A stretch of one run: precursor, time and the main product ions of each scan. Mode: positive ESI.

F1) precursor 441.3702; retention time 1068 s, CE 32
315.157  100; 171.005  20

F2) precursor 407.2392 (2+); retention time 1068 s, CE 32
476.313  100; 338.165  57; 86.096  50; 184.073  41; 502.328  24; 477.317  22; 163.016  21; 125.000  16; 312.149  16; 190.003  15; 337.166  11; 417.239  10; 189.005  10; 339.170  9

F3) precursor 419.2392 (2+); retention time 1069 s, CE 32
476.313  100; 184.074  59; 86.096  50; 149.024  25; 362.163  19; 125.000  18; 477.317  17; 163.016  16; 155.961  14; 71.085  14; 417.239  10; 85.101  10; 526.326  8; 189.008  7

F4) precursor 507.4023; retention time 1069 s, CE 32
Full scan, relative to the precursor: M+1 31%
507.405  100; 95.086  1; 205.778  1; 67.056  1; 217.887  1; 119.919  1

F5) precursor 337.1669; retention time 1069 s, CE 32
337.167  100; 189.006  76; 218.866  73; 220.883  59; 202.873  58; 308.977  54; 290.965  52; 225.042  42; 170.995  41; 174.990  40; 185.012  35; 203.021  30; 239.057  23; 199.028  21

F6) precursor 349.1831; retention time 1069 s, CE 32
349.182  100; 320.961  6; 272.982  6; 302.946  5; 218.891  4; 200.879  4; 216.875  4; 139.016  2; 303.966  1; 254.014  1; 182.870  1; 178.983  1; 102.994  1

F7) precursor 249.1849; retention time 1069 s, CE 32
249.186  100; 233.153  8; 147.992  2; 189.006  2; 146.975  2; 227.952  2; 217.010  1; 115.076  1; 131.000  1; 163.040  1; 235.022  1; 57.935  1; 161.098  1; 162.993  1

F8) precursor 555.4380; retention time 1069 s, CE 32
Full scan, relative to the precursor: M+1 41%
555.441  100; 358.976  1; 523.261  1; 292.049  1; 189.242  1; 254.136  1

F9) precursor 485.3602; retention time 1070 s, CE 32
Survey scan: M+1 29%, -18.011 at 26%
485.364  100; 219.063  24; 467.348  9; 313.960  4; 53.926  3; 441.374  3; 426.227  2; 53.931  2; 175.074  1; 81.023  1; 63.051  1

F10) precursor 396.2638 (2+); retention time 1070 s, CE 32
184.073  100; 371.745  42; 371.246  28; 293.152  23; 370.744  17; 86.096  13; 294.159  11; 259.002  9; 380.750  9; 300.160  7; 387.758  6; 293.654  6; 125.000  5; 264.268  5

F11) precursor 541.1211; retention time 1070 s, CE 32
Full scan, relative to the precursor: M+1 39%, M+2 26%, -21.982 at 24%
541.121  100; 115.948  1; 147.904  1; 60.081  1; 178.143  1

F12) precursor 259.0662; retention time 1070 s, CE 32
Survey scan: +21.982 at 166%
245.051  100; 215.040  98; 185.030  33; 219.875  15; 197.029  13; 218.869  13; 167.018  10; 201.026  8; 201.866  7; 227.046  6; 213.028  5; 231.037  5; 203.882  5; 67.935  5

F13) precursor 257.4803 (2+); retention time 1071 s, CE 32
210.972  100; 180.962  70; 196.958  65; 202.886  47; 140.069  45; 194.978  37; 218.884  37; 125.027  34; 217.883  32; 224.989  25; 182.943  17; 302.786  16; 227.456  15; 146.975  14

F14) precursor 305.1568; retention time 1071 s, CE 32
305.158  100; 220.884  87; 218.868  65; 202.873  53; 219.875  25; 290.963  24; 201.865  23; 67.935  18; 234.900  15; 203.881  15; 242.906  10; 51.940  10; 216.888  9; 221.885  9

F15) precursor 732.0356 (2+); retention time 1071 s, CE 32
184.074  100; 732.036  32; 521.266  19; 104.107  14; 522.265  11; 264.269  11; 472.284  10; 520.509  9; 471.784  8; 502.499  7; 125.000  6; 280.263  5; 523.262  4; 472.784  4

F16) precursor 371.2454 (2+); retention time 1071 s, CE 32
184.074  100; 311.295  19; 293.152  17; 86.097  16; 362.259  12; 304.942  11; 322.954  11; 312.298  7; 125.001  6; 202.874  6; 264.269  6; 256.002  5; 310.932  4; 293.654  4

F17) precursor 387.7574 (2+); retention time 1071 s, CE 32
184.074  100; 371.746  37; 371.250  23; 293.152  20; 86.096  15; 372.246  15; 294.156  14; 259.001  11; 264.267  7; 370.736  6; 293.654  6; 300.160  6; 125.000  6; 496.248  6

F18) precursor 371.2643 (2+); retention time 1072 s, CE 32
184.074  100; 371.259  26; 293.152  20; 86.096  15; 362.260  11; 322.955  11; 304.942  9; 264.269  7; 125.000  6; 312.297  6; 202.873  6; 310.934  5; 294.159  5; 293.657  4

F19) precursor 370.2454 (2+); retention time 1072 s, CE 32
311.294  100; 370.245  75; 184.073  41; 256.003  31; 86.096  11; 322.948  10; 304.941  8; 264.269  7; 310.932  6; 202.874  6; 434.176  6; 93.070  5; 335.393  5; 104.106  5

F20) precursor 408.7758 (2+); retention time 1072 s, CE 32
184.074  100; 180.045  51; 370.247  50; 376.748  42; 86.096  36; 385.747  21; 477.312  17; 386.246  16; 95.086  15; 377.256  15; 369.755  14; 187.055  14; 367.744  14; 81.071  14

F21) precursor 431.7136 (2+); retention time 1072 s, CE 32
184.074  100; 86.096  32; 371.743  20; 371.241  20; 272.989  19; 104.107  17; 380.247  16; 293.151  16; 274.996  15; 264.268  15; 137.652  11; 69.310  10

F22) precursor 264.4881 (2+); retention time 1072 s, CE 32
227.452  100; 236.457  45; 234.459  41; 227.952  31; 220.444  19; 146.975  16; 243.466  16; 236.955  15; 234.960  14; 289.918  12; 229.450  11; 96.938  10; 128.964  8; 218.447  8

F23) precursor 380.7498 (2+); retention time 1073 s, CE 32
184.073  100; 371.744  37; 293.150  20; 372.244  18; 371.239  12; 125.000  12; 86.097  11; 294.159  11; 264.266  10; 259.000  8; 240.768  8; 58.904  7

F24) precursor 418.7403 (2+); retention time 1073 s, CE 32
184.074  100; 478.329  60; 86.097  39; 371.746  27; 371.245  22; 372.245  15; 125.001  13; 479.334  12; 163.015  12; 293.152  9; 380.754  8; 294.157  7; 380.251  6; 360.150  6

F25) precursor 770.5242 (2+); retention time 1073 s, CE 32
184.074  100; 522.264  22; 524.315  17; 521.265  15; 523.264  11; 780.552  10; 185.077  9; 478.330  9; 770.532  9; 125.000  8; 781.558  6; 264.269  5; 525.316  5; 259.001  4

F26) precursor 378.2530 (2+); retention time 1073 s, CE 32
349.408  100; 369.746  86; 349.907  84; 369.245  46; 184.074  41; 350.409  37; 358.415  37; 340.403  30; 340.904  30; 260.136  26; 358.913  23; 370.247  21; 321.377  20; 356.924  20

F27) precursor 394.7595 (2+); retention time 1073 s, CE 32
370.245  100; 256.003  28; 184.073  21; 369.747  19; 386.259  12; 369.246  10; 86.097  9; 379.251  7; 264.268  7; 434.174  7; 493.250  6; 93.070  6; 81.070  5; 95.086  4

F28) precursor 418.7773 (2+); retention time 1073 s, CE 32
184.073  100; 478.329  63; 86.096  38; 371.745  23; 371.246  22; 125.000  16; 372.245  16; 163.016  13; 293.152  12; 479.335  12; 380.753  9; 294.160  8; 360.150  7; 380.252  6

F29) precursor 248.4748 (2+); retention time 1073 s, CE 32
227.451  100; 159.066  70; 188.022  65; 220.445  38; 227.952  37; 236.458  36; 233.154  36; 234.032  34; 147.991  33; 229.449  32; 99.044  26; 146.975  24; 189.013  23; 289.922  21

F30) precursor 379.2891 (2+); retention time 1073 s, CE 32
370.245  100; 184.072  42; 256.002  40; 370.742  36; 86.097  19; 363.280  17; 372.280  15; 135.117  13; 93.071  12; 461.307  10; 69.070  8; 57.070  8; 62.263  8; 67.055  7

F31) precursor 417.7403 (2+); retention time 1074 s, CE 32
184.073  100; 478.329  56; 86.096  41; 357.152  40; 370.245  39; 371.246  30; 370.745  23; 371.745  18; 293.150  16; 294.157  14; 372.250  14; 125.000  13; 163.015  12; 479.327  11

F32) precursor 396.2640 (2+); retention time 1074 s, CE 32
184.073  100; 371.745  51; 371.246  38; 293.151  22; 370.743  20; 380.750  16; 86.097  11; 259.001  9; 294.161  9; 300.157  6; 125.000  5; 496.248  5; 286.144  5; 380.252  5

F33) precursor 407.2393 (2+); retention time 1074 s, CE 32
478.329  100; 184.073  60; 86.097  59; 336.151  28; 476.311  25; 479.332  22; 163.016  21; 125.000  17; 226.041  17; 500.306  16; 338.166  13; 190.005  12; 225.043  12; 419.250  11

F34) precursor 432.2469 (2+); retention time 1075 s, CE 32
502.329  100; 184.074  82; 86.097  54; 526.328  35; 125.000  23; 503.334  21; 163.015  20; 338.165  19; 362.167  18; 155.961  12; 190.003  11; 443.252  9; 527.333  9; 181.024  9

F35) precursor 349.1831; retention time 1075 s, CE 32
349.183  100; 272.982  7; 320.959  7; 216.874  5; 302.947  5; 200.880  4; 218.890  4; 303.147  2; 139.015  2; 321.149  1; 338.963  1; 189.006  1; 285.137  1; 172.084  1

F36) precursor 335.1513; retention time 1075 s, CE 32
333.150  100; 189.005  95; 225.042  91; 174.989  56; 303.144  54; 185.012  53; 279.089  49; 203.021  45; 218.886  33; 170.996  32; 140.985  31; 130.999  30; 157.016  29; 182.996  26

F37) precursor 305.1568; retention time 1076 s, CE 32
305.158  100; 220.884  54; 218.868  42; 202.873  35; 290.962  16; 219.875  16; 201.865  14; 67.935  13; 203.880  10; 234.899  9; 242.905  8; 51.940  8; 216.889  6; 221.884  6

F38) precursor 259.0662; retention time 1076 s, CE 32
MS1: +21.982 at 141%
245.051  100; 215.040  94; 185.030  30; 218.867  16; 219.875  16; 197.030  14; 167.019  10; 227.051  8; 201.865  7; 231.035  6; 201.026  6; 67.935  5; 183.016  5; 213.030  4

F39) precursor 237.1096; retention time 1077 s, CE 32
108.959  100; 223.064  96; 106.944  55; 71.049  29; 191.019  22; 150.990  22; 209.033  21; 73.047  20; 207.068  18; 222.954  18; 76.933  15; 205.002  14; 148.973  14; 94.942  12

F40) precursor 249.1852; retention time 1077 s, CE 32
249.186  100; 233.154  9; 147.991  3; 146.974  2; 227.952  2; 189.006  2; 217.014  1; 209.876  1; 114.949  1; 115.075  1; 163.040  1; 235.018  1; 57.936  1; 116.983  1

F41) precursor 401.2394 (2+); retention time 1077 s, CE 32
464.314  100; 338.166  46; 86.096  43; 184.074  24; 465.318  21; 163.016  19; 311.291  17; 125.000  15; 337.169  11; 502.326  10; 189.007  10; 190.004  8; 405.245  8; 339.168  8

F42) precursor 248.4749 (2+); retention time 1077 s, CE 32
188.022  100; 227.451  97; 159.066  84; 220.444  50; 234.031  48; 236.459  45; 227.954  40; 147.991  40; 229.450  38; 233.154  37; 302.794  32; 235.018  29; 289.923  29; 99.045  28

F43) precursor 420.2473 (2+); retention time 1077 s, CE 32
502.330  100; 184.074  51; 86.096  51; 338.165  48; 503.331  24; 125.000  17; 163.016  16; 337.169  14; 171.993  10; 170.995  9; 443.250  9; 339.169  9; 226.042  7; 190.004  7

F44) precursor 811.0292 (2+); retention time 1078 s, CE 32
502.329  100; 503.333  30; 184.074  21; 599.504  10; 1119.738  10; 163.016  10; 125.000  9; 443.256  7; 1120.721  7; 521.232  7; 839.487  7; 520.233  6; 600.509  5; 504.338  4

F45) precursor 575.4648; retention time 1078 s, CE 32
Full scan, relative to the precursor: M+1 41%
575.466  100; 365.268  5; 63.936  3; 63.944  1; 367.285  1; 86.096  1; 143.854  1; 181.111  1; 143.880  1

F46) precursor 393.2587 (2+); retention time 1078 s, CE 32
184.074  100; 384.752  44; 383.754  20; 86.097  15; 384.255  10; 264.268  9; 259.001  8; 251.124  6; 262.253  5; 125.000  5; 256.001  5; 318.172  4; 185.077  3; 273.997  3

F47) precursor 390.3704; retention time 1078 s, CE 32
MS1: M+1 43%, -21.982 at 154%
282.936  100; 300.948  94; 184.073  62; 84.937  52; 149.024  51; 376.922  50; 144.995  37; 99.045  36; 93.070  36; 69.070  36; 81.070  35; 331.265  32; 163.006  30; 119.086  29

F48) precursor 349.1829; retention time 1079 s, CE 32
349.183  100; 320.960  6; 272.984  5; 218.892  4; 200.879  4; 302.946  4; 216.874  3; 302.820  1; 139.016  1; 268.993  1; 302.757  1; 56.981  1; 124.064  1

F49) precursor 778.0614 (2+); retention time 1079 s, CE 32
595.470  100; 146.982  92; 719.462  73; 804.549  24; 751.574  24; 568.506  22; 692.499  21; 573.490  19; 621.487  15; 745.476  12; 184.074  11; 752.581  7; 569.505  5; 693.505  5

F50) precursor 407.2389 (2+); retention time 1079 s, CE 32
478.333  100; 184.074  87; 86.097  59; 479.328  35; 336.150  34; 125.000  31; 476.314  22; 419.248  20; 335.151  15; 400.274  14; 63.737  11; 86.769  11; 121.112  11; 217.466  11

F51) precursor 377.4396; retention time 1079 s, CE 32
349.407  100; 349.912  48; 296.953  46; 340.401  30; 278.943  28; 328.399  24; 202.872  24; 358.412  22; 321.379  19; 328.901  17; 218.867  17; 356.415  17; 337.406  16; 316.957  15

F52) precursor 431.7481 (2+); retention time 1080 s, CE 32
167.070  100; 184.073  61; 504.341  36; 86.097  33; 151.074  23; 207.102  17; 193.085  16; 502.326  14; 165.089  12; 95.085  11; 165.056  11; 125.000  10; 81.070  9; 203.106  9

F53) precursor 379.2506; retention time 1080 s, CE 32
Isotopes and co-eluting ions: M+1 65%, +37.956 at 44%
350.406  100; 347.166  76; 184.074  58; 370.739  31

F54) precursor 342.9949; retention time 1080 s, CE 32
283.263  100; 284.266  20; 294.960  4; 240.232  4; 57.070  3; 71.086  3; 276.951  2; 311.156  2; 189.005  2; 95.085  2; 312.969  2; 81.069  1; 185.013  1; 200.877  1

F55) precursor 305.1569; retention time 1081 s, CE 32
305.158  100; 220.884  56; 218.868  42; 202.873  36; 219.876  14; 290.963  14; 201.866  13; 67.935  13; 203.880  11; 234.900  9; 51.940  8; 242.904  6; 221.884  6; 216.890  5

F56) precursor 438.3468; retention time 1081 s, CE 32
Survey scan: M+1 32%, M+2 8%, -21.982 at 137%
438.348  100; 172.050  6; 203.883  1; 184.074  1; 202.871  1; 219.874  1; 218.869  1

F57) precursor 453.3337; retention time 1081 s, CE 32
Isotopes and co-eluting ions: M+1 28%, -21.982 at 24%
187.037  100; 453.336  45; 184.072  1

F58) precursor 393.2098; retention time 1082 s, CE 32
184.073  100; 384.752  42; 393.206  41; 86.097  24; 309.149  16; 383.750  14; 125.000  10; 264.268  8; 307.138  7; 259.001  7; 308.155  6; 384.260  6; 184.036  5; 256.002  5

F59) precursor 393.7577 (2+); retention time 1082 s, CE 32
184.073  100; 478.328  41; 384.753  38; 309.151  33; 86.096  29; 385.255  15; 327.160  14; 307.136  11; 393.758  11; 259.001  9; 125.001  8; 384.253  8; 308.153  8; 450.298  8

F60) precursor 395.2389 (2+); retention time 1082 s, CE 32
478.329  100; 312.150  66; 86.096  50; 184.074  33; 479.333  23; 163.015  22; 450.302  18; 125.000  17; 419.257  13; 476.311  11; 340.179  10; 190.004  10; 186.007  9; 171.994  9

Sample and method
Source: Homo sapiens
Instrument: Thermo Q Exactive HF-X Orbitrap
This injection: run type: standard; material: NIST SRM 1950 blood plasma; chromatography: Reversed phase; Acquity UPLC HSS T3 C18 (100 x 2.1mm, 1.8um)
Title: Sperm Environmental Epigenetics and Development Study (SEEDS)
